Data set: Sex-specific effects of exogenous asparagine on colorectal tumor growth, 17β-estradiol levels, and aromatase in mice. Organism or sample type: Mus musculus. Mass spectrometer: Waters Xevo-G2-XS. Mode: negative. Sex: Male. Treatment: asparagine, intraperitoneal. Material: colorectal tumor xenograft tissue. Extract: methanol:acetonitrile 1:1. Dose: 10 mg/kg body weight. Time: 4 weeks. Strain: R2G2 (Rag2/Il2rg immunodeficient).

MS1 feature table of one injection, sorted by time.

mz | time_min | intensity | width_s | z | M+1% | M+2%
984.590 | 2.51 | 1.1e4 | 4 | 1 | 56 | -
972.626 | 2.51 | 1.0e4 | 4 | 1 | 59 | -
122.974 | 2.51 | 1.0e4 | 6 | - | - | -
487.132 | 2.52 | 5.3e5 | 3 | 1 | 14 | 2
507.274 | 2.52 | 8.9e4 | 2 | 1 | 19 | -
509.113 | 2.52 | 3.0e4 | 2 | 1 | 20 | 6
289.065 | 2.52 | 2.3e4 | 4 | 1 | 11 | -
753.182 | 2.52 | 1.2e4 | 2 | 1 | 33 | 11
751.339 | 2.52 | 1.2e4 | 2 | 1 | 37 | -
243.062 | 2.53 | 2.0e6 | 5 | 1 | 9 | -
243.343 | 2.53 | 4.0e4 | 4 | - | - | -
289.068 | 2.53 | 2.9e4 | 3 | - | - | -
110.024 | 2.53 | 1.5e4 | 5 | - | - | -
487.358 | 2.53 | 1.3e4 | 2 | - | - | -
153.030 | 2.53 | 1.1e4 | 4 | - | - | -
200.056 | 2.53 | 1.1e5 | 4 | 1 | 9 | 1
152.033 | 2.53 | 1.4e4 | 4 | - | - | -
483.271 | 2.54 | 5.2e4 | 2 | 1 | 21 | 4
481.257 | 2.55 | 1.4e4 | 2 | 1 | 21 | -
111.019 | 2.56 | 3.4e4 | 10 | 1 | 5 | -
191.019 | 2.56 | 1.5e4 | 16 | - | - | -
768.531 | 2.56 | 1.2e4 | 8 | 1 | 40 | -
1038.616 | 2.56 | 1.0e4 | 4 | 1 | 55 | 50
794.545 | 2.56 | 1.9e4 | 8 | - | - | -
279.040 | 2.58 | 2.2e6 | 8 | 1 | 9 | 30
523.107 | 2.58 | 2.9e4 | 5 | 1 | 21 | 30
279.208 | 2.60 | 8.7e4 | 8 | - | - | -
281.206 | 2.60 | 3.5e4 | 7 | - | - | -
226.996 | 2.61 | 4.8e4 | 13 | - | - | -
173.008 | 2.61 | 2.9e4 | 13 | - | - | -
142.997 | 2.61 | 2.4e4 | 13 | 1 | 5 | -
228.993 | 2.61 | 1.5e4 | 13 | 1 | 8 | -
135.029 | 2.64 | 5.4e5 | 3 | 1 | 4 | -
92.025 | 2.64 | 1.7e4 | 4 | 1 | 4 | -
266.088 | 2.69 | 4.5e4 | 6 | 1 | 12 | -
134.046 | 2.69 | 9.6e4 | 6 | - | - | -
326.110 | 2.69 | 1.4e4 | 6 | 1 | 16 | 3
329.189 | 2.69 | 1.0e4 | 3 | 1 | 22 | 7
302.067 | 2.70 | 2.6e6 | 7 | 1 | 10 | 36
302.381 | 2.70 | 5.1e4 | 6 | - | - | -
304.378 | 2.70 | 1.9e4 | 4 | - | - | -
569.162 | 2.70 | 1.3e4 | 6 | - | - | -
166.017 | 2.71 | 1.8e4 | 8 | - | - | -
236.090 | 2.71 | 1.1e4 | 3 | 1 | 15 | -
312.094 | 2.71 | 2.9e4 | 6 | 1 | 13 | -
462.330 | 2.76 | 1.8e4 | 3 | 1 | 24 | 29
283.263 | 2.76 | 1.4e4 | 4 | - | - | -
498.307 | 2.77 | 1.4e4 | 4 | 1 | 26 | 56
460.319 | 2.78 | 2.0e4 | 3 | 1 | 26 | -
496.295 | 2.78 | 1.1e4 | 4 | 1 | 28 | -
281.247 | 2.78 | 1.8e4 | 4 | 1 | 19 | -
847.644 | 2.80 | 2.4e4 | 5 | 1 | 48 | 51
845.629 | 2.80 | 1.1e4 | 4 | 1 | 49 | -
434.304 | 2.82 | 2.9e4 | 3 | 1 | 24 | 35
255.232 | 2.82 | 1.9e4 | 6 | - | - | -
689.556 | 2.82 | 1.5e4 | 8 | 1 | 41 | 9
470.279 | 2.82 | 1.4e4 | 3 | 1 | 26 | 71
739.546 | 2.82 | 4.2e4 | 7 | 1 | 35 | 34
302.067 | 2.85 | 5.9e5 | 1 | - | - | -
304.063 | 2.85 | 1.7e5 | 1 | - | - | -
279.037 | 2.85 | 5.6e4 | 1 | 1 | 10 | 30
152.000 | 2.85 | 4.1e4 | 1 | 1 | 4 | 4
142.997 | 2.85 | 2.1e4 | 3 | - | - | -
226.996 | 2.86 | 5.6e4 | 2 | - | - | -
173.008 | 2.86 | 3.2e4 | 3 | 1 | 7 | -
191.019 | 2.86 | 1.8e4 | 2 | 1 | 7 | -
228.993 | 2.86 | 1.7e4 | 3 | 1 | 7 | -
737.536 | 2.87 | 9.2e4 | 4 | 1 | 36 | -
134.046 | 2.88 | 3.1e4 | 5 | - | - | -
312.093 | 2.88 | 1.8e4 | 5 | 1 | 16 | 3
761.579 | 2.89 | 1.6e5 | 3 | 1 | 36 | 12
687.545 | 2.89 | 1.5e5 | 3 | 1 | 32 | -
266.088 | 2.89 | 2.3e4 | 4 | 1 | 13 | -
227.200 | 2.89 | 1.8e4 | 3 | 1 | 18 | -
735.521 | 2.89 | 1.0e4 | 5 | 1 | 41 | -
759.563 | 2.89 | 1.8e4 | 3 | 1 | 44 | -
685.528 | 2.89 | 1.6e4 | 3 | 1 | 44 | -
747.565 | 2.90 | 2.7e5 | 3 | 1 | 34 | 9
745.548 | 2.90 | 3.2e4 | 3 | 1 | 40 | -
859.603 | 2.91 | 1.0e4 | 3 | 1 | 46 | 16
374.175 | 2.97 | 1.1e4 | 3 | 1 | 19 | 7
524.335 | 2.98 | 1.3e4 | 3 | 1 | 26 | 5
464.314 | 2.99 | 7.0e4 | 3 | 1 | 21 | 4
834.527 | 2.99 | 3.7e4 | 4 | - | - | -
909.547 | 3.00 | 2.5e4 | 3 | 1 | 44 | -
810.528 | 3.00 | 2.3e4 | 5 | 1 | 45 | -
911.563 | 3.00 | 1.5e4 | 4 | 1 | 43 | -
462.299 | 3.01 | 1.6e5 | 3 | 1 | 19 | -
883.533 | 3.01 | 6.9e4 | 4 | 1 | 44 | -
885.550 | 3.02 | 6.0e5 | 4 | 1 | 42 | 17
885.853 | 3.02 | 1.3e4 | 2 | - | - | -
913.577 | 3.02 | 1.3e4 | 5 | 1 | 42 | 23
540.330 | 3.03 | 1.2e4 | 3 | 1 | 24 | 6
881.514 | 3.03 | 1.1e4 | 3 | 1 | 50 | -
480.308 | 3.04 | 1.5e4 | 3 | - | - | -
857.516 | 3.04 | 7.0e4 | 3 | 1 | 42 | -
436.283 | 3.05 | 2.8e5 | 3 | 1 | 16 | 2
889.576 | 3.05 | 2.4e4 | 7 | 1 | 38 | 14
478.292 | 3.05 | 1.7e4 | 3 | 1 | 25 | -
582.375 | 3.06 | 4.4e4 | 3 | 1 | 27 | 7
508.339 | 3.06 | 2.4e4 | 3 | 1 | 23 | 5
568.361 | 3.07 | 7.4e4 | 3 | 1 | 24 | 5
859.529 | 3.08 | 3.3e4 | 4 | 1 | 42 | -
566.347 | 3.08 | 1.2e5 | 3 | 1 | 23 | -
786.527 | 3.08 | 5.3e4 | 9 | 1 | 41 | -
861.549 | 3.09 | 1.4e5 | 4 | 1 | 38 | -
580.360 | 3.09 | 6.9e4 | 3 | 1 | 25 | -
506.324 | 3.09 | 4.3e4 | 4 | 1 | 24 | -
863.563 | 3.09 | 6.2e4 | 5 | 1 | 35 | 9
564.331 | 3.11 | 5.5e4 | 3 | 1 | 25 | -
760.510 | 3.11 | 1.5e4 | 10 | - | - | -
835.532 | 3.11 | 8.9e4 | 4 | 1 | 39 | 11
833.516 | 3.11 | 6.0e4 | 3 | - | - | -
578.346 | 3.11 | 3.1e4 | 3 | 1 | 28 | -
504.308 | 3.11 | 2.1e4 | 3 | 1 | 27 | -
788.542 | 3.12 | 5.1e4 | 13 | 1 | 40 | 11
524.277 | 3.12 | 1.9e4 | 3 | 1 | 28 | -
554.346 | 3.12 | 2.1e5 | 2 | 1 | 19 | 4
190.053 | 3.12 | 1.8e4 | 4 | - | - | -
540.330 | 3.13 | 2.9e5 | 3 | 1 | 19 | 3
500.278 | 3.13 | 3.4e4 | 3 | 1 | 25 | 13
807.500 | 3.13 | 1.5e4 | 3 | 1 | 47 | 19
975.637 | 3.13 | 9.9e3 | 2 | 1 | 49 | 15
480.309 | 3.14 | 4.3e5 | 3 | 1 | 17 | 2
538.314 | 3.14 | 2.4e4 | 3 | 1 | 25 | -
552.328 | 3.15 | 1.6e4 | 3 | 1 | 29 | -
959.609 | 3.15 | 1.0e4 | 2 | 1 | 44 | -
478.292 | 3.16 | 5.0e5 | 3 | 1 | 18 | -
478.516 | 3.16 | 1.1e4 | 2 | - | - | -
476.278 | 3.19 | 5.5e4 | 3 | 1 | 22 | -
226.996 | 3.20 | 1.0e4 | 11 | - | - | -
452.277 | 3.20 | 1.6e5 | 3 | 1 | 17 | 3
450.262 | 3.22 | 4.0e4 | 3 | 1 | 20 | -
438.296 | 3.25 | 1.1e4 | 3 | 1 | 20 | 4
151.025 | 3.27 | 8.8e4 | 6 | 1 | 5 | 1
190.016 | 3.33 | 1.0e4 | 4 | - | - | -
135.029 | 3.38 | 1.6e4 | 5 | 1 | 7 | -
267.074 | 3.38 | 8.1e5 | 5 | 1 | 9 | 1
535.152 | 3.38 | 5.0e4 | 4 | 1 | 20 | 5
803.234 | 3.38 | 1.5e4 | 6 | - | - | -
187.042 | 3.52 | 2.5e5 | 10 | 1 | 6 | -
89.023 | 3.52 | 2.1e4 | 6 | 1 | 4 | 2
221.011 | 3.52 | 1.1e4 | 6 | - | - | -
186.043 | 3.53 | 4.8e4 | 10 | - | - | -
201.056 | 3.65 | 1.6e4 | 4 | 1 | 10 | -
189.038 | 3.69 | 1.4e4 | 3 | 1 | 9 | -
242.077 | 3.76 | 2.4e4 | 4 | - | - | -
243.062 | 3.80 | 1.4e4 | 2 | - | - | -
524.297 | 3.84 | 6.0e4 | 3 | 1 | 22 | 5
522.280 | 3.85 | 2.0e4 | 3 | 1 | 28 | -
619.288 | 3.92 | 2.8e4 | 3 | 1 | 26 | 17
599.319 | 3.93 | 1.6e5 | 2 | 1 | 22 | 4
597.304 | 3.95 | 3.3e4 | 3 | 1 | 26 | -
571.287 | 4.00 | 1.8e4 | 3 | 1 | 27 | 5
256.057 | 4.04 | 1.1e4 | 8 | - | - | -
283.077 | 4.09 | 1.4e4 | 7 | - | - | -
164.070 | 4.12 | 3.0e4 | 6 | 1 | 11 | 1
282.083 | 4.14 | 1.7e5 | 4 | 1 | 13 | 2
565.174 | 4.14 | 1.3e4 | 4 | 1 | 26 | 6
283.081 | 4.18 | 1.6e4 | 3 | - | - | -
130.086 | 4.21 | 3.5e4 | 5 | 1 | 6 | -
385.160 | 4.21 | 1.4e4 | 4 | 1 | 18 | 3
218.102 | 4.30 | 7.1e4 | 3 | 1 | 9 | -
160.060 | 4.30 | 2.4e4 | 5 | - | - | -
439.192 | 4.31 | 1.8e4 | 4 | 1 | 21 | 5
381.149 | 4.31 | 1.5e4 | 5 | 1 | 16 | -
385.160 | 4.35 | 1.2e4 | 5 | 1 | 20 | 6
256.057 | 4.37 | 1.0e4 | 9 | 1 | 11 | 40
191.018 | 4.37 | 1.4e4 | 17 | - | - | -
283.077 | 4.39 | 1.8e4 | 14 | - | - | -
249.020 | 4.68 | 1.9e4 | 4 | - | - | -
124.007 | 4.68 | 5.1e5 | 4 | 1 | 2 | 4
499.048 | 4.68 | 2.1e4 | 4 | 1 | 13 | 19
749.078 | 4.68 | 1.0e4 | 3 | 1 | 21 | 30
146.044 | 4.76 | 3.2e4 | 3 | 1 | 5 | -
128.034 | 4.81 | 5.3e4 | 3 | 1 | 6 | -
114.055 | 4.90 | 2.3e4 | 7 | 1 | 5 | -
156.991 | 4.92 | 1.2e5 | 5 | 1 | 4 | 6
352.945 | 4.92 | 6.3e4 | 4 | 1 | 7 | 20
450.921 | 4.92 | 3.1e4 | 3 | 1 | 10 | 30
254.968 | 4.92 | 2.8e4 | 5 | - | - | -
436.905 | 4.92 | 1.3e4 | 4 | 1 | 10 | 29
548.898 | 4.92 | 1.3e4 | 3 | 1 | 16 | 41
646.874 | 4.92 | 1.1e4 | 3 | 1 | 16 | 48
338.928 | 4.92 | 2.3e4 | 4 | 1 | 8 | 22
142.973 | 4.93 | 2.4e4 | 5 | 1 | 3 | 9
165.038 | 5.25 | 1.1e4 | 10 | - | - | -
328.982 | 5.39 | 1.2e4 | 6 | - | - | -
223.019 | 5.39 | 5.1e4 | 4 | 1 | 6 | -
127.000 | 5.39 | 2.3e4 | 5 | - | - | -
291.007 | 5.39 | 2.1e4 | 4 | 1 | 8 | 2
373.009 | 5.39 | 1.8e4 | 3 | 1 | 10 | 3
656.994 | 5.39 | 1.1e4 | 3 | 1 | 17 | -
209.003 | 5.39 | 1.1e4 | 5 | 1 | 6 | -
455.011 | 5.39 | 1.1e4 | 3 | 1 | 12 | -
141.016 | 5.40 | 2.7e5 | 6 | 1 | 3 | 1
305.021 | 5.40 | 8.5e4 | 4 | 1 | 8 | -
387.025 | 5.40 | 5.9e4 | 3 | 1 | 9 | 2
469.028 | 5.40 | 2.9e4 | 3 | 1 | 12 | 3
410.987 | 5.40 | 1.8e4 | 5 | 1 | 11 | -
551.030 | 5.40 | 1.7e4 | 3 | 1 | 15 | 4
427.018 | 5.40 | 1.2e4 | 5 | 1 | 13 | -
574.991 | 5.40 | 1.6e4 | 4 | 1 | 16 | 11
345.013 | 5.40 | 1.5e4 | 5 | 1 | 9 | -
492.988 | 5.40 | 1.3e4 | 5 | 1 | 13 | -
246.979 | 5.42 | 1.3e4 | 8 | 1 | 6 | -
283.112 | 5.55 | 5.2e4 | 3 | 1 | 9 | -
130.060 | 5.55 | 1.2e4 | 4 | - | - | -
245.042 | 5.61 | 1.1e4 | 3 | 1 | 8 | -
145.061 | 5.99 | 3.4e4 | 5 | 1 | 6 | -
242.077 | 6.18 | 1.1e4 | 4 | - | - | -
179.055 | 6.24 | 4.0e4 | 4 | 1 | 7 | -
117.018 | 6.28 | 1.2e4 | 5 | - | - | -
634.067 | 6.30 | 1.2e4 | 3 | 1 | 22 | 6
214.047 | 6.34 | 1.4e4 | 4 | 1 | 8 | -
188.054 | 6.39 | 2.0e4 | 4 | 1 | 10 | 2
174.039 | 6.49 | 1.6e5 | 4 | 1 | 6 | 1
130.049 | 6.49 | 1.1e4 | 4 | - | - | -
146.044 | 6.49 | 7.7e4 | 6 | 1 | 5 | 1
128.034 | 6.50 | 2.7e4 | 6 | - | - | -
115.002 | 6.70 | 2.5e4 | 13 | 1 | 5 | -
133.013 | 6.72 | 6.6e4 | 13 | - | - | -
96.958 | 7.10 | 3.7e4 | 3 | 1 | 1 | 4
194.925 | 7.10 | 1.5e4 | 3 | - | - | -
606.074 | 7.14 | 1.4e5 | 4 | 1 | 15 | 4
333.058 | 7.16 | 1.2e4 | 4 | 1 | 10 | -
238.889 | 7.18 | 2.0e4 | 4 | - | - | -
300.046 | 7.26 | 1.1e4 | 6 | 1 | 11 | -
503.160 | 7.27 | 1.5e4 | 8 | 1 | 21 | 5
601.136 | 7.28 | 1.7e4 | 5 | 1 | 19 | 5
445.051 | 7.32 | 1.7e4 | 4 | 1 | 13 | 3
565.047 | 7.33 | 6.0e4 | 5 | 1 | 14 | 4
140.011 | 7.50 | 1.4e4 | 9 | 1 | 5 | 1
489.054 | 7.54 | 1.1e4 | 5 | 2 | 34 | -
168.041 | 7.73 | 1.6e4 | 10 | 1 | 6 | -
402.995 | 7.76 | 3.8e4 | 4 | 1 | 10 | 3
259.021 | 7.79 | 3.0e4 | 4 | 1 | 7 | 2
111.008 | 7.84 | 1.3e4 | 16 | 1 | 6 | -
191.019 | 7.84 | 6.6e4 | 17 | - | - | -
579.026 | 7.90 | 3.1e4 | 3 | 1 | 16 | -
665.212 | 7.93 | 1.8e4 | 4 | 1 | 25 | 8
302.050 | 7.94 | 1.8e4 | 3 | 1 | 11 | -
320.060 | 7.94 | 1.4e4 | 3 | 1 | 14 | 4
318.856 | 8.00 | 2.1e4 | 3 | - | - | -
652.169 | 8.01 | 2.0e4 | 2 | 1 | 25 | 13
611.146 | 8.07 | 4.9e5 | 3 | 1 | 17 | 8
305.068 | 8.07 | 3.8e4 | 3 | 2 | 28 | -
338.988 | 8.15 | 1.2e4 | 6 | - | - | -
232.923 | 9.64 | 1.0e4 | 23 | - | - | -
172.956 | 9.66 | 2.6e4 | 43 | - | - | -
154.945 | 9.66 | 1.8e4 | 33 | - | - | -
212.074 | 10.10 | 2.6e5 | 29 | 1 | 10 | 4
